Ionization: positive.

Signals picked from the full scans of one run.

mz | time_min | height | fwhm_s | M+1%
457.324 | 15.09 | 1.2e1 | 3 | -
504.446 | 15.09 | 1.1e1 | 8 | -
111.701 | 15.09 | 1.0e1 | 4 | -
114.017 | 15.09 | 3.0e1 | 17 | -
554.562 | 15.09 | 2.9e1 | 7 | -
582.598 | 15.09 | 2.8e1 | 15 | -
527.231 | 15.09 | 2.1e1 | 5 | -
604.414 | 15.09 | 1.7e1 | 4 | -
497.490 | 15.09 | 1.2e1 | 5 | -
109.521 | 15.09 | 1.0e1 | 11 | -
526.534 | 15.10 | 2.7e1 | 19 | -
142.991 | 15.11 | 4.5e1 | 16 | -
618.596 | 15.11 | 3.5e1 | 12 | -
522.502 | 15.11 | 3.4e1 | 9 | -
636.650 | 15.11 | 3.1e1 | 9 | -
311.265 | 15.11 | 2.3e1 | 5 | -
470.473 | 15.11 | 1.7e1 | 6 | -
507.482 | 15.11 | 1.1e1 | 3 | -
495.478 | 15.11 | 1.1e1 | 7 | -
538.195 | 15.11 | 1.1e1 | 5 | -
594.604 | 15.12 | 2.7e1 | 5 | -
114.015 | 15.12 | 2.6e1 | 4 | -
669.618 | 15.12 | 1.3e1 | 8 | -
111.694 | 15.12 | 1.1e1 | 5 | -
590.570 | 15.13 | 3.4e1 | 7 | -
522.510 | 15.13 | 2.6e1 | 6 | -
662.661 | 15.13 | 1.9e1 | 8 | -
596.625 | 15.13 | 1.7e1 | 3 | -
570.586 | 15.13 | 1.5e1 | 4 | -
642.597 | 15.13 | 1.4e1 | 3 | -
223.991 | 15.14 | 5.0e1 | 23 | -
284.914 | 15.14 | 4.3e1 | 17 | -
622.633 | 15.14 | 3.0e1 | 6 | -
536.513 | 15.14 | 3.0e1 | 4 | -
100.962 | 15.14 | 2.5e1 | 6 | -
634.640 | 15.14 | 2.4e1 | 5 | -
624.638 | 15.14 | 2.2e1 | 7 | -
149.027 | 15.14 | 1.4e1 | 3 | -
101.508 | 15.14 | 4.5e1 | 38 | -
594.588 | 15.14 | 2.8e1 | 4 | -
650.650 | 15.14 | 2.3e1 | 9 | -
572.519 | 15.14 | 1.8e1 | 6 | -
621.623 | 15.14 | 1.6e1 | 4 | -
677.681 | 15.14 | 1.0e1 | 4 | -
101.010 | 15.15 | 4.1e1 | 25 | -
241.889 | 15.15 | 3.8e1 | 9 | -
578.563 | 15.15 | 3.4e1 | 8 | -
156.994 | 15.15 | 2.4e1 | 21 | -
124.965 | 15.15 | 1.6e1 | 9 | -
448.261 | 15.15 | 1.3e1 | 5 | -
559.383 | 15.16 | 4.0e1 | 9 | -
117.963 | 15.16 | 2.9e1 | 23 | -
630.597 | 15.16 | 2.1e1 | 8 | 52
516.369 | 15.16 | 2.0e1 | 3 | -
558.511 | 15.16 | 2.0e1 | 17 | -
492.468 | 15.16 | 1.8e1 | 8 | -
537.524 | 15.16 | 1.7e1 | 14 | -
688.671 | 15.16 | 1.6e1 | 3 | -
657.623 | 15.16 | 1.6e1 | 6 | -
224.992 | 15.16 | 1.4e1 | 4 | -
285.912 | 15.16 | 1.3e1 | 5 | -
519.466 | 15.16 | 1.2e1 | 5 | -
271.102 | 15.16 | 1.0e1 | 5 | -
136.026 | 15.16 | 1.0e1 | 7 | -
241.885 | 15.17 | 4.7e1 | 5 | -
554.429 | 15.17 | 3.0e1 | 10 | -
138.983 | 15.17 | 3.0e1 | 4 | -
660.641 | 15.17 | 2.4e1 | 8 | -
549.523 | 15.17 | 1.5e1 | 3 | -
559.497 | 15.17 | 1.0e1 | 5 | -
606.601 | 15.18 | 3.2e1 | 15 | -
636.637 | 15.18 | 2.7e1 | 6 | -
596.613 | 15.18 | 2.1e1 | 3 | -
662.641 | 15.18 | 2.0e1 | 7 | -
595.603 | 15.18 | 1.9e1 | 6 | -
542.555 | 15.18 | 1.4e1 | 5 | -
615.574 | 15.18 | 1.3e1 | 11 | -
142.994 | 15.19 | 4.5e1 | 7 | -
465.268 | 15.19 | 3.6e1 | 5 | -
534.510 | 15.19 | 3.5e1 | 11 | -
512.520 | 15.19 | 3.5e1 | 9 | -
447.258 | 15.19 | 3.2e1 | 5 | -
566.571 | 15.19 | 3.1e1 | 3 | -
674.668 | 15.19 | 2.0e1 | 5 | -
101.965 | 15.19 | 1.5e1 | 8 | -
541.551 | 15.19 | 1.3e1 | 4 | -
529.234 | 15.19 | 1.2e1 | 5 | -
538.527 | 15.20 | 3.4e1 | 5 | -
562.542 | 15.20 | 3.4e1 | 6 | -
546.509 | 15.20 | 2.6e1 | 6 | -
484.489 | 15.20 | 2.0e1 | 22 | -
635.645 | 15.20 | 1.6e1 | 5 | -
668.620 | 15.20 | 1.5e1 | 6 | -
767.517 | 15.20 | 1.3e1 | 4 | -
494.473 | 15.20 | 3.3e1 | 11 | -
482.467 | 15.20 | 2.6e1 | 7 | -
286.909 | 15.20 | 2.2e1 | 5 | -
662.664 | 15.20 | 1.9e1 | 4 | -
229.144 | 15.20 | 1.7e1 | 4 | -
185.991 | 15.20 | 1.4e1 | 7 | -
